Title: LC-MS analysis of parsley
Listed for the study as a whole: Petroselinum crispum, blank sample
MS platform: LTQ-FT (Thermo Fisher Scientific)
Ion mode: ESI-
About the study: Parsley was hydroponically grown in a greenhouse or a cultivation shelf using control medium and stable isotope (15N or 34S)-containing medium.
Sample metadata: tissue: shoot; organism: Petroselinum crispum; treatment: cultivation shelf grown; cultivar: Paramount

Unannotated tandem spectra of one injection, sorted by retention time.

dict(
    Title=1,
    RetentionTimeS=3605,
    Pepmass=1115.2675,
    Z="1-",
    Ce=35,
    mass_to_charge=np.array([1027.3049,1070.9940,1053.4108,863.2039,1010.5144,1008.8364,958.3177,1028.8667,985.2249,1035.1946]),
    y=np.array([100.0,22.0,2.9,2.9,2.0,1.9,1.8,1.1,1.1,1.1])
)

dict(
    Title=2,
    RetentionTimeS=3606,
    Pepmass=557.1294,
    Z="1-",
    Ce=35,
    mass_to_charge=np.array([513.1342,349.1587,471.1630,539.3327,535.2313]),
    y=np.array([100.0,2.6,2.1,2.1,1.8])
)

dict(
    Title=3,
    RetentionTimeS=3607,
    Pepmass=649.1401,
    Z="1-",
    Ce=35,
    mass_to_charge=np.array([605.2363,527.3047,616.4366,621.7143,631.3860,617.3273,630.3340,613.4250,484.3557,438.1210,619.7479,587.5289,458.3096,347.1006]),
    y=np.array([100.0,35.2,28.7,13.9,10.6,9.5,7.1,6.4,6.0,4.7,4.4,4.3,4.2,3.9])
)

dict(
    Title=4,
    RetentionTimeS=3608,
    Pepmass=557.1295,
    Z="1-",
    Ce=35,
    mass_to_charge=np.array([513.2487,535.0716,471.1331,539.1678]),
    y=np.array([100.0,2.3,1.6,1.4])
)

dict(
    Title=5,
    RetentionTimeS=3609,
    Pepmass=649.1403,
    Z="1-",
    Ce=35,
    mass_to_charge=np.array([605.3699,527.1393,604.6972,616.4359,630.2581,587.4081,586.4990,617.4601,607.3788,589.1636,572.5746,575.6192,531.3051,613.2893]),
    y=np.array([100.0,22.5,15.8,11.1,8.0,3.8,3.3,3.1,2.8,2.8,2.1,2.0,1.8,1.8])
)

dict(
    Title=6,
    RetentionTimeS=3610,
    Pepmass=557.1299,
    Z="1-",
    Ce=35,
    mass_to_charge=np.array([513.2259,471.2116,539.2927,349.2790]),
    y=np.array([100.0,3.0,1.6,1.3])
)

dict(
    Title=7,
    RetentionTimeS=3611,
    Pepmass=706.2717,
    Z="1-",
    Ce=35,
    mass_to_charge=np.array([643.2114,684.2097,584.0602,663.2738,589.1321,529.3848,688.5677,674.0877,562.0929,612.1401,511.3391,687.5281,685.7225,662.6151]),
    y=np.array([100.0,46.2,43.7,22.6,14.3,13.7,12.7,12.0,11.6,9.3,8.1,7.9,7.6,7.0])
)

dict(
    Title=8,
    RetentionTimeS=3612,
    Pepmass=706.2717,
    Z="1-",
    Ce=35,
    mass_to_charge=np.array([643.3382,688.1289,659.1363,689.0679,583.0719,603.5339,674.4550,661.5588,534.9832,630.1614,663.2744,670.0432,584.3347,644.3149]),
    y=np.array([100.0,32.4,18.4,16.1,14.3,12.6,12.4,12.2,10.6,9.1,8.6,8.2,7.6,7.2])
)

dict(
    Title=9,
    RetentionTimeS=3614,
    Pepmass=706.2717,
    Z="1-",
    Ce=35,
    mass_to_charge=np.array([643.2548,584.3012,688.3454,469.3214,687.4329,583.2203,668.2499,659.7135,674.2518,610.3605,662.3649,673.2277,626.4739,481.3751]),
    y=np.array([100.0,25.2,17.9,17.6,17.1,16.1,14.9,12.6,11.2,8.9,7.7,7.3,6.7,6.6])
)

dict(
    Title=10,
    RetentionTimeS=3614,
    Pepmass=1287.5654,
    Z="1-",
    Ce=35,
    mass_to_charge=np.array([928.3461,647.4899]),
    y=np.array([100.0,43.7])
)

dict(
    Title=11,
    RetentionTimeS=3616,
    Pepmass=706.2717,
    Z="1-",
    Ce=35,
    mass_to_charge=np.array([643.3126,584.3613,620.2492,688.3485,617.3256,674.4432,687.3725,611.3163,518.3579,534.3077,662.2839,661.4047,671.0469,659.4479]),
    y=np.array([100.0,36.5,19.4,19.3,18.7,16.7,16.2,13.7,11.6,10.3,10.1,8.6,8.6,7.5])
)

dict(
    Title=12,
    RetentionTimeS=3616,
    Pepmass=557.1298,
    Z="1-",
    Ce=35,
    mass_to_charge=np.array([513.1691,471.2501,349.1469,539.3587,469.2914,534.8258,521.3138,163.0570,513.8479]),
    y=np.array([100.0,2.8,2.2,1.8,1.6,1.4,1.3,1.1,1.0])
)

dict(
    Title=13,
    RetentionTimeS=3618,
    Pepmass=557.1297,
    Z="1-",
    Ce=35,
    mass_to_charge=np.array([513.1522,349.2011,534.7847,471.1864,539.3560,525.2022,504.0994,469.1827]),
    y=np.array([100.0,2.5,2.4,2.3,1.9,1.6,1.3,1.1])
)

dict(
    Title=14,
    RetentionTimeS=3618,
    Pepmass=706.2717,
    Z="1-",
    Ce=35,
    mass_to_charge=np.array([643.4149,687.5712,661.7302,662.5821,584.2831,674.4094,582.9828,659.6812,673.5068,630.7087,678.1613,474.4133,617.3969,299.8958]),
    y=np.array([100.0,34.4,33.2,24.7,22.5,21.1,19.6,16.7,16.3,14.2,11.0,10.8,10.7,10.1])
)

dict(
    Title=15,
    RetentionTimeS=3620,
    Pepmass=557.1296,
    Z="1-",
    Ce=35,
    mass_to_charge=np.array([513.2485,535.1773,471.3510,349.1993,539.2120]),
    y=np.array([100.0,3.2,2.7,2.5,1.4])
)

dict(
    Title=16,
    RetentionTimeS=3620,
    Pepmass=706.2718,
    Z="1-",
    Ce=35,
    mass_to_charge=np.array([643.4235,688.3923,620.1956,674.3123,687.2194,544.3583,683.7306,526.1488,543.4350,528.3460,585.4599,589.2498,662.3600,612.3141]),
    y=np.array([100.0,25.0,18.4,17.6,15.6,14.1,12.1,11.7,10.8,9.9,9.5,9.4,9.4,9.0])
)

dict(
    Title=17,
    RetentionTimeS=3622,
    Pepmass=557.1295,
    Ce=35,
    mass_to_charge=np.array([513.1594,535.0635,349.0698,471.1261,539.3239]),
    y=np.array([100.0,3.2,2.1,1.3,1.2])
)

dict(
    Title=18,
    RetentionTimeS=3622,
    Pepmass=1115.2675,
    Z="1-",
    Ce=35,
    mass_to_charge=np.array([1027.2782,1071.0609,1029.0822,1096.6750,588.5710,703.0586,927.4047,868.4756,1052.5272,367.1899,659.4827,785.5402,948.2202,1079.5311]),
    y=np.array([100.0,50.4,15.9,8.0,6.8,6.2,5.3,4.9,3.8,2.9,2.2,2.0,2.0,1.9])
)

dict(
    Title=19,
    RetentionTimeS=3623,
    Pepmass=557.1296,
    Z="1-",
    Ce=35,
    mass_to_charge=np.array([513.1688,535.0966,471.2684,349.1826]),
    y=np.array([100.0,12.5,4.2,2.0])
)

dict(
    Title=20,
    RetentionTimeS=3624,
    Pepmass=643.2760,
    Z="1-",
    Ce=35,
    mass_to_charge=np.array([613.3546,612.5229,569.3354,522.2987,568.4158,611.4628,521.3458,627.3127,490.3177,520.2925]),
    y=np.array([100.0,34.3,14.3,4.7,4.5,4.4,3.1,1.2,1.1,1.0])
)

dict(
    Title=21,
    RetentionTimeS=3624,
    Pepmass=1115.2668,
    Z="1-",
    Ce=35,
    mass_to_charge=np.array([1027.2701,1070.9500,985.3694,1097.1899,1028.9971,915.2430,1059.4094,1009.0049,1081.6403,922.5472,700.0891,1052.4216,1071.6643,1073.6494]),
    y=np.array([100.0,76.1,16.4,7.5,5.9,5.6,5.3,4.8,3.9,3.8,3.3,3.2,3.1,2.9])
)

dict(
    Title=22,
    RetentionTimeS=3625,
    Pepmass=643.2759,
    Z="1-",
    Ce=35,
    mass_to_charge=np.array([611.3067,567.4233,520.2374,488.2836]),
    y=np.array([100.0,15.4,6.4,1.6])
)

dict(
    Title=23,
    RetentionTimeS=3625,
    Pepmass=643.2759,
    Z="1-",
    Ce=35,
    mass_to_charge=np.array([612.3127,611.2521,568.4653,567.4104,520.3074,521.3334,488.4097]),
    y=np.array([100.0,87.9,14.3,10.9,5.3,4.3,1.2])
)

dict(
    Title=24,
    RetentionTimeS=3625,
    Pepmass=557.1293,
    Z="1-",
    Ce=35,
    mass_to_charge=np.array([513.1636,535.1135,471.0608,514.0176,349.2427]),
    y=np.array([100.0,5.7,2.4,1.5,1.2])
)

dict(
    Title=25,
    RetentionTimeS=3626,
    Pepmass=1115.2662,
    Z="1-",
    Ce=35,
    mass_to_charge=np.array([1027.3022,1070.9142,658.9833,1071.7334,1025.2845,863.1993,982.9863,990.5012,702.9025,1053.6967,719.9224,495.4690,349.2992,609.2654]),
    y=np.array([100.0,47.3,11.1,10.6,9.8,4.7,4.5,4.4,3.5,3.1,2.7,2.6,2.5,2.4])
)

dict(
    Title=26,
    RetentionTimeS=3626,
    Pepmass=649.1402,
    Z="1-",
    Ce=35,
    mass_to_charge=np.array([605.3547,631.4513,527.5157,630.3635,572.8019,482.1588,467.4161,480.2410,604.3560,297.2529,613.3552,359.3031,626.8843,321.2011]),
    y=np.array([100.0,40.8,24.6,24.5,15.9,15.1,11.1,8.8,6.6,6.3,6.3,5.9,5.5,5.4])
)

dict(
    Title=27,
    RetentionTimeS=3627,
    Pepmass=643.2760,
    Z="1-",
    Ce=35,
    mass_to_charge=np.array([611.2986,567.4329,520.2817,488.3488]),
    y=np.array([100.0,14.8,7.1,1.1])
)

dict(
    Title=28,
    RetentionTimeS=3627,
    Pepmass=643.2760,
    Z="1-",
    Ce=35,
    mass_to_charge=np.array([612.3044,611.3480,568.4186,567.3555,520.3024,521.3508,489.3533]),
    y=np.array([100.0,85.1,12.9,10.8,6.3,4.6,1.2])
)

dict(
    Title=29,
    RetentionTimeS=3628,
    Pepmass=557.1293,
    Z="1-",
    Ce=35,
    mass_to_charge=np.array([513.1755,471.2006,349.1823,535.0510,469.1697,539.2473]),
    y=np.array([100.0,3.1,2.9,2.7,1.4,1.3])
)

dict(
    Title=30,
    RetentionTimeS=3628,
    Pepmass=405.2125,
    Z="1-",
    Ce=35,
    mass_to_charge=np.array([359.1431,341.4051,385.2257,387.3145,360.9830,241.1472,249.0312,390.3241,302.1435,253.1844,386.0310,313.1006,345.3560,183.1280]),
    y=np.array([100.0,24.8,11.6,10.7,10.4,9.4,6.9,6.7,6.7,6.5,5.1,4.2,4.2,4.1])
)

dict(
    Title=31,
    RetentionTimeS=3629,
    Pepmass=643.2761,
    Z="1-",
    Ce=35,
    mass_to_charge=np.array([611.2811,567.3654,520.2698,599.2808]),
    y=np.array([100.0,15.3,5.8,1.6])
)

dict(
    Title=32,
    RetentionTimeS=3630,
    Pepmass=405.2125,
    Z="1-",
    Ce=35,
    mass_to_charge=np.array([359.3126,387.3156,341.3317,345.2680,386.2869,325.2823,401.0081,308.8655,317.0895,220.9979,361.2131,332.6664,369.4314,281.1240]),
    y=np.array([100.0,42.9,31.8,22.6,12.2,6.7,6.3,5.4,5.1,4.0,3.5,2.9,2.7,2.6])
)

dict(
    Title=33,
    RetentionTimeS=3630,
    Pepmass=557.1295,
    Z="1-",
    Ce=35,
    mass_to_charge=np.array([513.2379,535.1047,471.2254,349.0911,539.0363]),
    y=np.array([100.0,4.3,3.0,1.8,1.1])
)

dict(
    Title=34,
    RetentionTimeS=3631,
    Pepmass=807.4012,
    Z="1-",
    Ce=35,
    mass_to_charge=np.array([785.0508,763.2413,436.3098,685.7267,721.4969,779.6876,789.1601,691.4113,762.1756,775.2438,497.2963,589.6503,774.4676,719.4818]),
    y=np.array([100.0,82.2,53.1,44.8,34.9,33.2,33.1,33.0,28.5,26.8,24.7,23.3,21.3,16.7])
)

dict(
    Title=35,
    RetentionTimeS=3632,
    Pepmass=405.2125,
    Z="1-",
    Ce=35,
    mass_to_charge=np.array([359.3075,341.3948,387.3797,361.3750,174.1690,386.4089,200.9394,330.9936,385.1772,355.3002,324.9373,287.1855,358.1360,317.3182]),
    y=np.array([100.0,34.7,18.2,12.3,9.9,7.6,6.0,4.8,4.6,4.5,4.3,4.2,3.6,3.6])
)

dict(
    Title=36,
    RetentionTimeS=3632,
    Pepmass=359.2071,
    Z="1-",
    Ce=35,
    mass_to_charge=np.array([341.2786,326.0496,327.2059,315.2996,313.1344,299.1183,297.3417,343.3701,340.4026,274.7770,231.0870,330.2071,317.3365,207.0628]),
    y=np.array([100.0,87.6,47.8,33.7,22.3,16.4,16.2,13.2,7.3,7.0,6.2,5.1,5.1,5.0])
)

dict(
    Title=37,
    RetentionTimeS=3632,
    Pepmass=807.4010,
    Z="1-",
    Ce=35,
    mass_to_charge=np.array([763.3865,630.3998,789.0754,719.7692,711.5799,358.8865,761.7440,760.8827,721.4371,744.5545,631.5881,727.1688,403.1334,662.8168]),
    y=np.array([100.0,91.8,60.5,56.1,50.7,47.5,44.2,44.2,41.6,31.2,27.3,24.6,23.9,21.1])
)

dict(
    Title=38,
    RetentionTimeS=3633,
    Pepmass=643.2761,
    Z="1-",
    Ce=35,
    mass_to_charge=np.array([611.3110,567.3315,520.2489,599.3107,488.3073]),
    y=np.array([100.0,13.3,6.1,2.8,1.3])
)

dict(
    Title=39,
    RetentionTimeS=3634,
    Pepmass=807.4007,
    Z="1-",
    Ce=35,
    mass_to_charge=np.array([763.4861,465.1912,721.6574,459.1868,359.1358,761.4454,745.9232,688.6891,747.5749,611.2252,689.3809,667.3358,640.0272,789.1811]),
    y=np.array([100.0,55.7,38.8,36.3,33.3,29.3,27.3,25.7,23.7,23.5,16.1,15.1,15.0,14.0])
)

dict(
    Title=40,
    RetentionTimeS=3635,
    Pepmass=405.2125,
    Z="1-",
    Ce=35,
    mass_to_charge=np.array([359.3123,386.8061,361.1759,157.1052,247.2511,390.1553,369.3197,214.7816,265.9864,233.1524,347.1368,325.2861,323.3766,368.3451]),
    y=np.array([100.0,37.6,33.1,21.2,12.9,11.6,9.4,8.0,7.2,6.7,6.1,5.7,5.7,5.5])
)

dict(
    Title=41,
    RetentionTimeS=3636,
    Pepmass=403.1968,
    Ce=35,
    mass_to_charge=np.array([385.2892,367.2667,339.1745,323.2463,345.0441,284.3329,357.3100,289.3256,264.0063,341.2418,273.0475,359.2939,302.7573,151.1807]),
    y=np.array([100.0,96.5,80.5,55.2,32.6,29.1,27.7,27.1,26.9,24.7,24.0,22.7,21.7,21.5])
)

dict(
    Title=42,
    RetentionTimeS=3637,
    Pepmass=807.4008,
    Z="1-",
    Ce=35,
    mass_to_charge=np.array([788.7078,761.8264,701.6863,763.1865,663.5099,596.2069,777.8181,354.3224,765.3588,359.1883,719.2183,739.6448,710.5926,775.4855]),
    y=np.array([100.0,63.0,57.5,46.9,38.5,36.5,26.5,26.0,24.9,24.5,21.7,19.9,19.5,19.3])
)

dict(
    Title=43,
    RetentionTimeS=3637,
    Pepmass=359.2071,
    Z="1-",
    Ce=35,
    mass_to_charge=np.array([341.4165,326.2592,315.2965,327.2295,313.1348,325.0733,299.2953,323.2175,279.3442,301.2805,343.3112,259.1501,201.0441,295.2725]),
    y=np.array([100.0,70.8,28.3,20.5,15.7,11.5,6.7,6.5,4.6,4.3,4.2,4.1,4.1,3.0])
)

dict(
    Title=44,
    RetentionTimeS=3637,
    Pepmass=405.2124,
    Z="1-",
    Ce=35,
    mass_to_charge=np.array([359.2836,387.1820,361.3848,378.3754,344.9870,333.3658,367.2207,120.9330,368.8948,385.0440,351.2088,261.2614,307.3838,203.0809]),
    y=np.array([100.0,18.0,11.1,9.1,7.2,5.7,5.7,5.4,5.2,4.2,4.1,4.1,3.9,2.8])
)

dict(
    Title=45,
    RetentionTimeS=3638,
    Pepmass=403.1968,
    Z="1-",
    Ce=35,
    mass_to_charge=np.array([357.3050,385.2647,367.3000,307.1793,375.3626,275.1030,379.9538,261.1510,325.3073,184.0819,344.9988,317.3016,311.1725,330.1040]),
    y=np.array([100.0,78.4,64.7,51.9,50.3,45.6,44.8,35.8,35.3,30.0,28.4,24.3,24.2,23.1])
)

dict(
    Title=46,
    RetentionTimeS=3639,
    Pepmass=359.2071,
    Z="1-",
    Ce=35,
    mass_to_charge=np.array([341.3993,326.1303,297.1985,327.3103,323.2083,315.2192,313.3242,343.3322,299.1493,340.3717,271.2904,342.2315,325.2292,331.3450]),
    y=np.array([100.0,45.4,42.9,34.3,29.3,21.5,20.0,16.6,16.1,11.0,7.7,6.5,5.7,5.0])
)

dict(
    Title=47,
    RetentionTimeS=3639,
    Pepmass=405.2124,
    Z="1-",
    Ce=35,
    mass_to_charge=np.array([359.2310,341.3466,387.3265,361.2777,252.9822,375.2190,309.2356,373.0524,283.0795,369.1652,341.9990,241.1436,306.0812,276.9847]),
    y=np.array([100.0,29.7,26.8,21.1,16.1,11.4,8.9,8.7,7.7,7.6,7.1,5.8,5.8,5.7])
)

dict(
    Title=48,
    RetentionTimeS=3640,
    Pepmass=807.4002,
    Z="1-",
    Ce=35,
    mass_to_charge=np.array([763.4410,775.1388,358.8131,779.2856,687.5294,746.4775,545.2096,619.5821,790.2150,721.3076,583.6107,657.7551,689.5289,525.4046]),
    y=np.array([100.0,48.4,40.2,37.5,29.7,29.3,28.2,26.0,25.3,24.8,24.5,22.0,21.7,21.1])
)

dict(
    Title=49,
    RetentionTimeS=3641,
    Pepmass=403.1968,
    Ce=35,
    mass_to_charge=np.array([339.2534,357.2235,367.2639,385.3196,358.8416,312.9782,318.9955,181.0135,374.9120,341.3184,338.3255,302.8980,350.1713,214.7966]),
    y=np.array([100.0,91.1,55.9,55.8,41.6,16.7,13.4,10.7,9.7,9.6,9.2,8.6,8.1,8.1])
)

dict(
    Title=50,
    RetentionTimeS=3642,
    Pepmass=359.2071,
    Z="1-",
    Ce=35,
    mass_to_charge=np.array([341.2516,325.9899,315.3094,327.1064,279.2111,340.2119,312.9176,257.0222,331.2851,342.3782,212.9948,191.0415,343.3896,323.3722]),
    y=np.array([100.0,34.4,16.2,14.8,14.6,12.9,12.4,6.7,6.2,5.6,5.3,5.2,4.6,4.1])
)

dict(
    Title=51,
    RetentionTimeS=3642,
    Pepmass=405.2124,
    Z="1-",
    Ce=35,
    mass_to_charge=np.array([359.3726,341.3917,361.3730,387.2682,345.2042,369.3489,271.2332,291.0148,343.1267,250.8576,377.4264,269.1500,241.2116,207.1071]),
    y=np.array([100.0,31.8,16.2,14.2,9.6,5.9,5.1,4.8,4.2,4.0,3.8,3.6,3.6,3.3])
)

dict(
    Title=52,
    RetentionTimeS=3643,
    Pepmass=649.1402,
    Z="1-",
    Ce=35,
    mass_to_charge=np.array([605.1971,631.1090,630.3347,543.2397,589.3714,525.2993,602.5114,587.4511,420.2869,323.1725,552.4634,517.1803,591.6593,613.2248]),
    y=np.array([100.0,9.6,4.5,4.3,4.1,3.5,3.1,2.5,2.1,2.0,2.0,1.8,1.7,1.7])
)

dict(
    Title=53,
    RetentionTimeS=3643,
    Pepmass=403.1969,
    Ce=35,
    mass_to_charge=np.array([385.3230,357.3777,339.1276,359.2389,311.0782,321.3541,356.7720,343.1544,218.9995,303.2620,238.1987,257.7379,306.8871,371.1692]),
    y=np.array([100.0,69.9,52.9,30.6,23.4,20.5,19.4,13.7,11.5,10.5,10.2,9.9,9.5,9.5])
)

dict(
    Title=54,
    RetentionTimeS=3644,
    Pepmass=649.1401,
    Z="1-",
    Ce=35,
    mass_to_charge=np.array([605.3643,631.3833,630.4169,604.7079,586.3886,613.2487,606.3370,602.3575,306.3700,588.5449,607.1345,523.4050,616.6321,584.2332]),
    y=np.array([100.0,12.0,11.2,10.6,3.9,2.5,2.4,2.2,2.2,2.1,2.0,1.6,1.6,1.5])
)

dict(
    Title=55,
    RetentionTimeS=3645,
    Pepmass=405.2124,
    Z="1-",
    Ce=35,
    mass_to_charge=np.array([359.2850,341.3642,361.3037,313.1235,387.3092,290.3441,327.3892,219.1516,307.3757,325.2691,294.9144,367.2364,321.3370,386.4451]),
    y=np.array([100.0,59.0,27.1,10.5,10.3,7.0,7.0,5.6,5.3,5.0,5.0,4.7,4.6,4.1])
)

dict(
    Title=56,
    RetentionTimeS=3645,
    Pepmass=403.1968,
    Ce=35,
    mass_to_charge=np.array([357.2122,339.2075,323.2003,275.2300,343.3557,359.4192,358.7939,307.0972,385.0200,367.0750,184.8659,289.1019,311.1548,327.0878]),
    y=np.array([100.0,45.1,21.4,20.4,19.2,17.2,16.9,15.0,14.1,13.9,8.6,8.3,8.1,7.6])
)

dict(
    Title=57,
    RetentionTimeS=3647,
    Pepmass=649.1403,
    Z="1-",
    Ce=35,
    mass_to_charge=np.array([605.2955,630.3442,631.6342,587.5945,603.4138,553.5062,595.3007,613.0067,441.3785,613.6546,617.3757,313.3892,487.4401,588.4056]),
    y=np.array([100.0,10.4,3.4,2.6,2.2,2.1,2.1,2.0,1.8,1.8,1.7,1.7,1.7,1.5])
)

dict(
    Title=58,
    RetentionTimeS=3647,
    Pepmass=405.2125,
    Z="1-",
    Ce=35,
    mass_to_charge=np.array([359.1916,341.3434,386.9546,361.2418,305.2656,369.3878,391.2585,325.3268,349.4051,275.0729,233.0726,337.2925,345.2623,171.1113]),
    y=np.array([100.0,53.9,37.8,15.3,10.1,9.3,6.4,6.1,5.6,4.9,4.9,4.8,4.6,4.2])
)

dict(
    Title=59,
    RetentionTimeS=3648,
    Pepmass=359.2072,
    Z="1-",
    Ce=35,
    mass_to_charge=np.array([341.4013,340.3332,297.2465,323.1345,343.2695,315.1499,312.7309,331.4105,197.1758,327.2206,234.9509,279.3069,257.3220,310.8616]),
    y=np.array([100.0,22.8,14.6,13.5,12.7,10.3,9.0,8.6,7.6,6.8,5.2,4.4,4.1,3.9])
)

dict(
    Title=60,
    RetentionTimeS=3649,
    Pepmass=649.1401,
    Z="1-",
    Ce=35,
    mass_to_charge=np.array([605.2650,630.3654,585.3455,603.0788,626.6132,617.3041,562.8846,631.4265,504.2610,326.7189,623.4008,544.5714,285.0718,572.5938]),
    y=np.array([100.0,8.3,2.7,2.3,2.1,1.9,1.6,1.6,1.5,1.4,1.2,1.1,1.1,1.1])
)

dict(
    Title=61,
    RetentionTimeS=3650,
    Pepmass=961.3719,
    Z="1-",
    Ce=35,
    mass_to_charge=np.array([563.2956,587.4036,917.2418,565.1337,527.3073,269.0623,792.2817,589.1943,769.1093,631.2560,816.2233,564.3553,913.2709,635.1470]),
    y=np.array([100.0,18.2,17.8,9.9,8.0,7.8,4.0,3.9,3.8,3.8,3.4,3.1,3.0,2.8])
)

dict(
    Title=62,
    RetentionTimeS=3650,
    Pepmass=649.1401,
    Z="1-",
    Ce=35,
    mass_to_charge=np.array([606.2517,442.2950,632.1119,618.7316,628.6118,604.2755,477.3621,591.5552,290.0342,557.9530,327.2871,566.2371,283.8917,563.3171]),
    y=np.array([100.0,56.2,38.7,15.1,14.1,11.9,8.0,6.8,6.0,5.7,4.6,4.3,4.0,3.9])
)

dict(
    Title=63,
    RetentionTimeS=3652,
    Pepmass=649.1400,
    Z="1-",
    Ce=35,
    mass_to_charge=np.array([605.1846,630.4688,631.3704,587.6087,613.5007,423.3088,603.2402,616.3024,343.0428,575.2633,518.7862,472.6559,568.8370,321.1024]),
    y=np.array([100.0,7.0,5.9,2.7,2.7,2.3,2.0,1.7,1.7,1.6,1.6,1.6,1.5,1.5])
)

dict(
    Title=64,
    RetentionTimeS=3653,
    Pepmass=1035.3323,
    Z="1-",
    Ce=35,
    mass_to_charge=np.array([673.0392,973.5369,817.2510,901.1371,641.8015,921.6575,514.0746,540.1990,648.6812,839.3611,566.6681,562.2672,991.1959,1005.3992]),
    y=np.array([100.0,36.9,23.3,21.2,21.1,20.5,17.4,15.2,14.7,14.2,10.3,7.3,6.7,6.1])
)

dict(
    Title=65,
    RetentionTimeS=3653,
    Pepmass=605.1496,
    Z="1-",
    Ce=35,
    mass_to_charge=np.array([269.0708,563.2586,545.1976,473.1847,443.2834,311.0838,587.3672,454.9957,268.0383,473.8929,560.3057]),
    y=np.array([100.0,62.2,37.6,33.2,7.1,4.4,2.8,2.1,1.9,1.3,1.1])
)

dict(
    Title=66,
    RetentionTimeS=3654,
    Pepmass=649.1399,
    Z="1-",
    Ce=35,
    mass_to_charge=np.array([605.1782,630.4963,631.3577,613.3489,523.4383,603.3568,557.4309,402.3082,461.0109,587.3395,563.9880,585.2770,430.2445,586.5961]),
    y=np.array([100.0,8.3,6.1,4.1,3.4,2.8,2.5,2.5,2.5,2.4,1.7,1.5,1.4,1.3])
)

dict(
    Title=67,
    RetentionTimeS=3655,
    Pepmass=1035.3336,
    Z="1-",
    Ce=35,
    mass_to_charge=np.array([991.3225,1016.8173,839.1750,762.9088,470.7824,329.2076,852.2755,623.3421,683.3165,741.1333,987.3809,945.0720,705.6201,1005.5981]),
    y=np.array([100.0,26.1,18.8,17.7,16.4,15.1,13.6,11.7,10.8,10.2,10.2,9.8,9.1,5.3])
)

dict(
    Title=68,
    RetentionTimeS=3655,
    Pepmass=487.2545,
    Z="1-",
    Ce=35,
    mass_to_charge=np.array([441.2154,469.0289,381.2472,443.3026,450.8526,444.1740,192.0525,283.2233,391.3884,470.1932,428.1942,297.2586,315.1339,451.8924]),
    y=np.array([100.0,6.6,6.6,3.5,3.2,3.2,3.0,2.9,2.6,2.0,1.6,1.5,1.4,1.3])
)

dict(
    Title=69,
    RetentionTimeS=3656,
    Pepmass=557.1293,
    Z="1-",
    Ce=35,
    mass_to_charge=np.array([514.1684,470.3540,472.1188,539.5812,535.9078]),
    y=np.array([100.0,2.5,1.7,1.5,1.1])
)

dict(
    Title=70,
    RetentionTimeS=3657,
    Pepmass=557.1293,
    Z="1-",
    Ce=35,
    mass_to_charge=np.array([513.2141,471.2659,163.0940,539.3238,349.1303,535.0657,469.3979]),
    y=np.array([100.0,4.4,2.3,2.2,1.8,1.7,1.1])
)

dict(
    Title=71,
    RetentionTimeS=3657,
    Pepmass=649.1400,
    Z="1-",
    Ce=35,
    mass_to_charge=np.array([605.3303,631.4549,604.6838,630.3307,589.1014,603.6416,439.9759,613.4313,616.3678,611.2526,617.5214,307.3381,482.0394,485.1084]),
    y=np.array([100.0,7.8,7.2,5.2,5.2,3.9,3.3,3.1,3.1,3.1,2.6,2.6,2.4,2.3])
)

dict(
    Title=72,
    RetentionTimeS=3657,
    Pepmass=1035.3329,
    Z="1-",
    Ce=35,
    mass_to_charge=np.array([661.1762,855.4038,973.7136,639.5466,765.5323,972.6385,985.6101,991.3910,614.3125,629.2626,711.6619,587.2234,990.5979,712.4394]),
    y=np.array([100.0,73.0,60.9,51.1,45.0,39.3,38.5,30.9,27.0,24.1,23.8,22.6,20.9,20.8])
)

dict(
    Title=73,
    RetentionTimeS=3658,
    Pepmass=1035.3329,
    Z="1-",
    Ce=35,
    mass_to_charge=np.array([992.3264,1017.3745,837.6981,555.3665,931.5708,920.1252,629.5491,674.1155,923.5786,784.0797,943.2830,949.0392,673.4570,863.8109]),
    y=np.array([100.0,39.7,32.1,29.6,21.0,19.3,19.3,15.5,14.4,12.6,11.3,10.9,10.5,7.8])
)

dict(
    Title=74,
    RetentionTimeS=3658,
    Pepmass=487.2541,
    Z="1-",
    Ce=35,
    mass_to_charge=np.array([441.1256,451.6996,466.9602,315.3221,449.2573,416.4543,468.7868,389.9183,443.4607,423.9866,203.1209,192.0891,442.7331,399.3829]),
    y=np.array([100.0,3.7,3.5,2.3,2.2,1.8,1.8,1.7,1.6,1.4,1.4,1.3,1.2,1.2])
)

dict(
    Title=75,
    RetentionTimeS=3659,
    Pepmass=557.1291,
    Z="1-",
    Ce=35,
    mass_to_charge=np.array([513.1923,471.1774,534.7584,349.1478,539.2448,492.1879]),
    y=np.array([100.0,3.8,2.8,2.5,1.1,1.0])
)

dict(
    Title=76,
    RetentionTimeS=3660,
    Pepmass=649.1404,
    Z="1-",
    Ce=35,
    mass_to_charge=np.array([605.2415,631.3704,604.6356,630.1017,537.3812,458.2563,617.6550,457.4564,499.1920,563.5133,603.3439,335.2599,589.3865,592.7271]),
    y=np.array([100.0,12.9,5.5,4.0,3.1,2.9,2.9,2.8,2.5,2.1,2.1,1.6,1.5,1.4])
)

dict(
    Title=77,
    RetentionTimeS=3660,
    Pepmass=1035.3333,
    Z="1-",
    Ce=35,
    mass_to_charge=np.array([1016.2921,605.4274,1017.0150,991.1803,959.0979,748.5521,741.0851,897.3368,306.2289,673.3860,859.5052,972.4565,371.2727,915.3251]),
    y=np.array([100.0,67.0,41.9,34.2,29.4,27.9,25.2,21.8,19.8,19.2,12.0,11.3,8.8,8.4])
)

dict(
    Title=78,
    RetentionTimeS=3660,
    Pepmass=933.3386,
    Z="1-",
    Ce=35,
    mass_to_charge=np.array([889.3665,563.2505,874.5363,915.4992]),
    y=np.array([100.0,1.3,1.1,1.0])
)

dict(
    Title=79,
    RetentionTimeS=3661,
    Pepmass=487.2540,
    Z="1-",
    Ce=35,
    mass_to_charge=np.array([441.1839,381.2201,469.3855,451.1524,414.9710,399.8730,413.2924,443.2787,456.7632,328.3372,390.1355,448.2588,391.1674,203.2532]),
    y=np.array([100.0,6.9,5.8,3.7,3.2,2.8,2.6,2.5,1.8,1.5,1.4,1.4,1.2,1.2])
)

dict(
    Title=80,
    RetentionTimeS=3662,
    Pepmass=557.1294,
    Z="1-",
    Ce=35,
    mass_to_charge=np.array([513.1683,471.2451,349.0621,534.5234,511.4359,539.4173]),
    y=np.array([100.0,3.4,2.4,2.3,1.5,1.2])
)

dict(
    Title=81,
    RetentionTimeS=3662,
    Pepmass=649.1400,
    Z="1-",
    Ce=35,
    mass_to_charge=np.array([605.3179,631.1116,630.4843,553.4305,545.1017,586.9380,485.1494,562.5919,542.4075,573.8429,417.0582,549.3517,535.7499,613.0335]),
    y=np.array([100.0,7.1,3.5,3.2,2.9,2.3,1.9,1.8,1.5,1.4,1.2,1.2,1.1,1.0])
)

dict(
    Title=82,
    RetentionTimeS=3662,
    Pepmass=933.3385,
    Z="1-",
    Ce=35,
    mass_to_charge=np.array([889.3723,888.7552,890.0414,901.6829,285.2519,799.3123,911.0540,856.6229,831.3510,847.7449,886.6089]),
    y=np.array([100.0,3.2,2.2,2.1,1.4,1.3,1.2,1.1,1.0,1.0,1.0])
)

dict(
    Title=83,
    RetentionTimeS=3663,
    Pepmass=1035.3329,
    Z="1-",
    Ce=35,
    mass_to_charge=np.array([991.0280,906.3116,991.6351,776.4435,987.4846,706.2527,941.3571,705.4570,310.1733,563.4199,1017.4464]),
    y=np.array([100.0,24.0,17.9,17.5,16.5,13.5,12.4,11.3,8.4,7.5,6.9])
)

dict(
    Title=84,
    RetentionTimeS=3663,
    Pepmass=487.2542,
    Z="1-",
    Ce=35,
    mass_to_charge=np.array([441.1217,451.2198,443.3805,437.9348,381.2551,398.7021,413.1038,395.3497,453.4995,470.5147,399.4556,236.9494,269.2249,452.4734]),
    y=np.array([100.0,6.8,5.7,4.0,2.0,1.9,1.9,1.9,1.7,1.5,1.5,1.4,1.2,1.2])
)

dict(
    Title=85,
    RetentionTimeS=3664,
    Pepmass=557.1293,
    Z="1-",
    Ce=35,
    mass_to_charge=np.array([513.2549,471.1915,349.1964,469.4598]),
    y=np.array([100.0,4.4,3.0,1.0])
)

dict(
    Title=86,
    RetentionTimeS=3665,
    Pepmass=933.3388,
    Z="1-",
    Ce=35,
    mass_to_charge=np.array([889.3487,915.4470,890.8669]),
    y=np.array([100.0,1.6,1.3])
)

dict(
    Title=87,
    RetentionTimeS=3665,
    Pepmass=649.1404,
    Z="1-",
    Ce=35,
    mass_to_charge=np.array([605.2344,631.6168,441.4398,630.4465,585.9144,602.5113,493.3901,191.1783,542.3924,587.7532,606.1557,533.1422,547.1406,632.5468]),
    y=np.array([100.0,5.1,2.4,2.3,2.3,2.3,2.0,1.9,1.5,1.4,1.3,1.3,1.3,1.2])
)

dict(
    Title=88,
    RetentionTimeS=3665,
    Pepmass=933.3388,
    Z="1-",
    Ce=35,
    mass_to_charge=np.array([890.3729,847.9298,813.8823,683.8690,735.1299,916.1861,822.4500,435.6829]),
    y=np.array([100.0,2.4,2.4,2.2,1.5,1.4,1.4,1.3])
)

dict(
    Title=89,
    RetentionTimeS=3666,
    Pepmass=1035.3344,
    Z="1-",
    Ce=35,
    mass_to_charge=np.array([863.3169,989.1195,1005.6399,971.0894,307.2396,587.7244,975.2434,973.5807,443.2338,991.7754,922.4238,725.3459,1003.2068,824.3214]),
    y=np.array([100.0,95.8,82.4,76.1,56.1,51.8,49.3,46.1,44.8,39.2,35.4,34.7,27.8,27.4])
)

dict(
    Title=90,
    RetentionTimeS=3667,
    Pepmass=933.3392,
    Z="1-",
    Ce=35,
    mass_to_charge=np.array([889.3726]),
    y=np.array([100.0])
)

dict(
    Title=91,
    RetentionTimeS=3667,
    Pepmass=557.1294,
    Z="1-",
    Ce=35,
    mass_to_charge=np.array([513.1776,471.1407,349.3521,534.9526,163.0389,469.2941]),
    y=np.array([100.0,3.9,2.7,1.8,1.3,1.3])
)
